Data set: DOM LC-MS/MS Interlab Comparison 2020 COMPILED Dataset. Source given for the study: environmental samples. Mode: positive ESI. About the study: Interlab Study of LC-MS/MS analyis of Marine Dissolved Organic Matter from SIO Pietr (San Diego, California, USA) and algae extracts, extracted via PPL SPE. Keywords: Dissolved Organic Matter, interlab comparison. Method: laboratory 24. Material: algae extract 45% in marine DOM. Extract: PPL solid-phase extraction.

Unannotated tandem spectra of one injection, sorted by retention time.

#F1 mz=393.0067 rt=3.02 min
{"data": [[80.948,8],[216.060,3],[217.069,4],[272.953,3],[277.090,100],[299.059,6],[335.096,4],[357.017,7],[374.864,3],[375.016,8]]}

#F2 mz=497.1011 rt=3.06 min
{"data": [[80.948,2],[277.090,7],[299.059,11],[363.035,3],[439.142,100],[461.112,14]]}

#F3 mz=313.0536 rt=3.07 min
{"data": [[80.948,18],[133.035,12],[175.045,33],[187.045,19],[201.061,31],[211.045,19],[217.056,32],[277.077,36],[295.088,100],[313.054,40]]}

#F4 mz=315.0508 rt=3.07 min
{"data": [[80.948,64],[82.945,24],[175.045,39],[201.061,37],[211.046,26],[217.056,30],[277.077,35],[295.088,100],[297.085,41],[315.052,56]]}

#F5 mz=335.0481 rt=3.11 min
{"data": [[277.090,100],[299.059,15]]}

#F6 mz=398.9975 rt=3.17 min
{"data": [[80.948,11],[82.945,5],[201.061,5],[228.963,14],[260.989,9],[303.000,44],[341.039,9],[363.021,100],[381.031,93],[398.997,6]]}

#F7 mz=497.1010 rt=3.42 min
{"data": [[80.948,2],[277.090,11],[299.059,9],[363.033,4],[439.142,100],[461.112,13]]}

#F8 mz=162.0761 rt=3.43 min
{"data": [[79.021,15],[84.045,80],[84.053,16],[88.039,24],[102.055,78],[116.071,100],[130.050,55],[130.086,35],[145.050,22],[162.076,51]]}

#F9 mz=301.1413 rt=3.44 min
{"data": [[51.054,5],[80.948,19],[85.028,8],[216.220,14],[216.233,15],[220.069,9],[234.989,5],[252.792,5],[295.086,6],[301.141,100]]}

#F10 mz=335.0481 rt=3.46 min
{"data": [[80.948,2],[277.090,100],[299.059,14]]}

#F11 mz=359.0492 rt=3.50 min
{"data": [[80.948,12],[175.045,16],[201.061,16],[217.056,11],[219.094,11],[267.003,12],[281.018,53],[299.059,12],[341.039,100],[359.049,43]]}

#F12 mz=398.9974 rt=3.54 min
{"data": [[80.948,8],[82.945,5],[164.921,9],[220.239,7],[228.963,10],[242.979,6],[303.000,35],[363.021,100],[381.031,86],[398.998,7]]}

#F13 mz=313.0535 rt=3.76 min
{"data": [[80.948,20],[133.035,12],[175.045,34],[187.045,17],[201.061,27],[211.045,20],[217.056,30],[277.077,38],[295.088,100],[313.054,40]]}

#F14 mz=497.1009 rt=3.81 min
{"data": [[216.158,2],[277.090,11],[299.059,10],[363.033,6],[439.142,100],[461.113,12]]}

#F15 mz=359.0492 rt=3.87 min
{"data": [[80.948,12],[171.050,11],[175.045,18],[185.030,13],[201.061,12],[267.003,12],[281.018,45],[299.059,16],[341.039,100],[359.050,37]]}

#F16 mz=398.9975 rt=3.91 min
{"data": [[80.948,10],[164.921,17],[216.240,14],[228.963,11],[242.979,10],[260.989,9],[303.000,35],[363.021,100],[381.031,82],[398.997,9]]}

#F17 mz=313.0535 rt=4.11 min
{"data": [[80.948,20],[133.035,17],[175.045,29],[187.045,17],[201.061,33],[211.045,23],[217.056,35],[277.077,38],[295.088,100],[313.054,37]]}

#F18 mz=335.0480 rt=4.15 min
{"data": [[80.948,3],[217.068,3],[277.090,100],[299.059,15]]}

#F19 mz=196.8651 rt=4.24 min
{"data": [[57.070,4],[80.948,100],[95.086,6],[109.101,4],[123.080,3],[137.133,3],[141.091,4],[161.066,3],[178.947,7],[179.022,3]]}

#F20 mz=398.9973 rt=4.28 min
{"data": [[80.948,12],[164.921,15],[222.880,6],[228.963,15],[242.979,6],[260.988,6],[302.999,35],[341.039,6],[363.021,100],[381.032,79]]}

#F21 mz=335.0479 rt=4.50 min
{"data": [[80.948,2],[277.090,100],[299.059,13]]}

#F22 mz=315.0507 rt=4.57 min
{"data": [[80.948,75],[82.945,23],[175.045,31],[187.045,23],[201.061,39],[217.056,35],[277.077,41],[295.088,100],[297.084,46],[315.051,56]]}

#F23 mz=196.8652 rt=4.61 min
{"data": [[80.948,100],[81.070,4],[82.945,4],[95.086,4],[109.101,3],[137.096,3],[141.091,6],[178.947,7],[178.996,3],[179.143,3]]}

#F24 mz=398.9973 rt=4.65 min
{"data": [[80.948,7],[164.921,15],[222.879,8],[228.963,10],[270.974,5],[302.999,31],[341.039,5],[363.021,100],[381.031,79],[398.996,6]]}

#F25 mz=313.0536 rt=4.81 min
{"data": [[80.948,19],[133.035,11],[175.045,29],[187.045,16],[201.061,28],[211.045,20],[217.056,33],[277.077,41],[295.088,100],[313.054,38]]}

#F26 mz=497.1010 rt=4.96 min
{"data": [[277.090,11],[299.059,9],[363.033,5],[439.142,100],[461.111,13]]}

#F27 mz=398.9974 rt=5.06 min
{"data": [[80.948,7],[164.921,19],[187.058,5],[222.879,8],[228.963,8],[242.979,7],[303.000,38],[363.021,100],[381.031,82],[398.998,7]]}

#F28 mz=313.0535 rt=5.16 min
{"data": [[80.948,19],[133.035,16],[175.045,31],[187.045,18],[201.061,28],[211.045,18],[217.056,29],[277.077,33],[295.088,100],[313.054,39]]}

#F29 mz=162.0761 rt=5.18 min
{"data": [[84.044,85],[84.053,20],[88.039,22],[102.055,78],[116.071,100],[130.050,58],[130.087,32],[144.066,21],[145.050,18],[162.076,52]]}

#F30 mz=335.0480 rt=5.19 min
{"data": [[80.948,3],[217.068,2],[277.090,100],[299.059,14]]}

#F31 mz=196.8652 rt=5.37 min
{"data": [[57.070,5],[80.948,100],[95.086,3],[109.101,5],[123.081,3],[123.117,3],[137.133,3],[141.091,6],[178.947,6],[179.023,3]]}

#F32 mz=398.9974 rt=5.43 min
{"data": [[80.948,10],[164.921,22],[219.225,7],[222.880,9],[228.963,13],[242.979,7],[260.990,7],[302.999,27],[363.021,100],[381.031,97]]}

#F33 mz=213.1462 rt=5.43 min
{"data": [[69.070,12],[79.021,9],[83.086,8],[85.059,7],[96.922,11],[97.101,7],[177.164,7],[194.925,10],[195.138,10],[213.146,100]]}

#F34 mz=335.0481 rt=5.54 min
{"data": [[80.948,4],[217.069,2],[277.090,100],[299.059,15]]}

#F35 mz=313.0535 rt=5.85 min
{"data": [[80.948,15],[133.035,14],[175.045,27],[187.045,16],[201.061,24],[211.045,20],[217.056,34],[277.077,34],[295.088,100],[313.054,40]]}

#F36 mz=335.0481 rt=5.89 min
{"data": [[80.948,4],[277.090,100],[299.059,18]]}

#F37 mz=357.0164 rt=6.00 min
{"data": [[80.948,10],[149.012,12],[162.992,11],[201.008,17],[264.969,21],[282.980,96],[296.996,13],[299.059,18],[300.990,69],[357.016,100]]}

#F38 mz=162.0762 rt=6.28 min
{"data": [[84.045,65],[85.065,15],[88.039,28],[100.048,16],[102.055,100],[116.071,81],[130.050,51],[130.086,45],[139.018,27],[162.076,43]]}

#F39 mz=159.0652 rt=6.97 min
{"data": [[57.034,34],[71.049,48],[85.029,53],[89.060,40],[95.086,72],[99.044,68],[113.060,70],[120.081,41],[141.091,39],[159.065,100]]}

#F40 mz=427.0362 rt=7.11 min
{"data": [[212.056,3],[241.119,3],[244.082,2],[269.113,40],[271.129,16],[283.129,2],[285.108,2],[299.124,7],[300.132,2],[427.037,100]]}

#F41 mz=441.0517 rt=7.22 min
{"data": [[223.108,2],[253.119,2],[258.098,2],[271.093,2],[283.129,40],[285.145,21],[297.145,2],[299.124,4],[313.140,6],[441.052,100]]}

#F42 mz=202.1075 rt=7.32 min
{"data": [[100.076,38],[111.044,33],[126.055,46],[128.071,61],[142.050,30],[142.086,61],[144.102,60],[170.081,75],[184.097,41],[202.108,100]]}

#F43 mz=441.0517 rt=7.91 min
{"data": [[223.108,3],[226.071,2],[253.119,2],[258.098,3],[271.093,3],[283.129,39],[285.145,22],[299.124,4],[313.140,7],[441.052,100]]}

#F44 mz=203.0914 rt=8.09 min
{"data": [[97.065,33],[111.044,50],[125.060,100],[143.070,37],[143.118,20],[144.081,20],[146.118,23],[153.055,61],[171.065,22],[185.081,19]]}

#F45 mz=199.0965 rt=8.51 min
{"data": [[69.070,89],[83.086,21],[99.044,28],[111.117,100],[135.081,22],[139.075,31],[153.091,20],[163.075,24],[181.086,43],[199.096,44]]}

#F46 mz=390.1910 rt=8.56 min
{"data": [[86.096,1],[140.071,1],[355.103,1],[358.139,2],[372.110,2],[372.158,1],[372.182,2],[373.112,1],[373.139,1],[390.191,100]]}

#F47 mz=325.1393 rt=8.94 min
{"data": [[205.087,11],[261.112,17],[265.120,11],[276.088,11],[280.119,11],[289.106,14],[293.114,42],[307.129,36],[308.114,24],[325.142,100]]}

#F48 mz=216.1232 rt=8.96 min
{"data": [[104.034,40],[113.060,31],[139.076,45],[141.055,28],[156.066,26],[156.102,34],[167.070,66],[181.086,28],[184.097,35],[199.097,100]]}

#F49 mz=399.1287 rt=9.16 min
{"data": [[289.108,10],[303.086,13],[317.102,16],[321.098,10],[335.112,15],[353.124,9],[363.106,17],[367.104,13],[381.121,15],[399.132,100]]}

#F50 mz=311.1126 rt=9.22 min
{"data": [[117.055,85],[154.050,87],[247.097,84],[275.090,61],[275.127,62],[279.099,75],[293.102,81],[293.153,83],[294.133,70],[311.110,100]]}

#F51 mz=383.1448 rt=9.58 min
{"data": [[273.112,47],[287.090,58],[301.108,53],[305.099,45],[319.117,68],[333.108,81],[347.111,62],[351.122,73],[365.127,81],[383.144,100]]}

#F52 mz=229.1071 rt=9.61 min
{"data": [[105.070,42],[123.081,47],[133.065,40],[151.076,100],[165.091,84],[169.086,60],[179.070,52],[193.086,46],[211.097,44],[229.106,55]]}

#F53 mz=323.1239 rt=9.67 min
{"data": [[217.087,14],[231.102,16],[246.113,16],[277.108,15],[291.098,31],[291.135,67],[292.082,21],[305.115,17],[306.098,22],[323.128,100]]}

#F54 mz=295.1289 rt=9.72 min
{"data": [[120.081,32],[180.102,45],[189.091,21],[231.102,22],[235.108,44],[249.112,18],[263.102,32],[263.139,21],[277.121,25],[295.132,100]]}

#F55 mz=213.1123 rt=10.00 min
{"data": [[91.054,33],[95.049,33],[99.044,100],[135.081,35],[149.096,57],[153.091,58],[177.091,97],[181.086,33],[195.102,83],[213.112,36]]}

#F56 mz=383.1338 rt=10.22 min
{"data": [[259.096,51],[273.112,52],[285.189,99],[287.091,52],[301.107,57],[319.116,77],[337.126,51],[347.111,79],[351.123,60],[365.120,100]]}

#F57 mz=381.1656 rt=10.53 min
{"data": [[289.105,15],[317.101,17],[335.109,17],[345.134,17],[349.102,16],[349.141,23],[363.109,22],[363.155,21],[363.192,15],[381.166,100]]}

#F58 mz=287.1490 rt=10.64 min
{"data": [[69.070,43],[101.060,39],[103.039,44],[109.065,39],[111.117,99],[127.075,72],[139.112,50],[165.091,40],[169.086,100],[181.086,37]]}

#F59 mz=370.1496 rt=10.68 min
{"data": [[278.102,47],[292.118,32],[320.112,37],[335.113,27],[338.087,30],[338.123,55],[352.101,39],[352.139,87],[353.121,35],[370.148,100]]}

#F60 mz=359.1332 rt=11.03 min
{"data": [[86.096,10],[189.091,8],[217.087,8],[235.097,10],[263.091,9],[279.207,16],[295.118,8],[323.111,12],[341.121,11],[359.132,100]]}
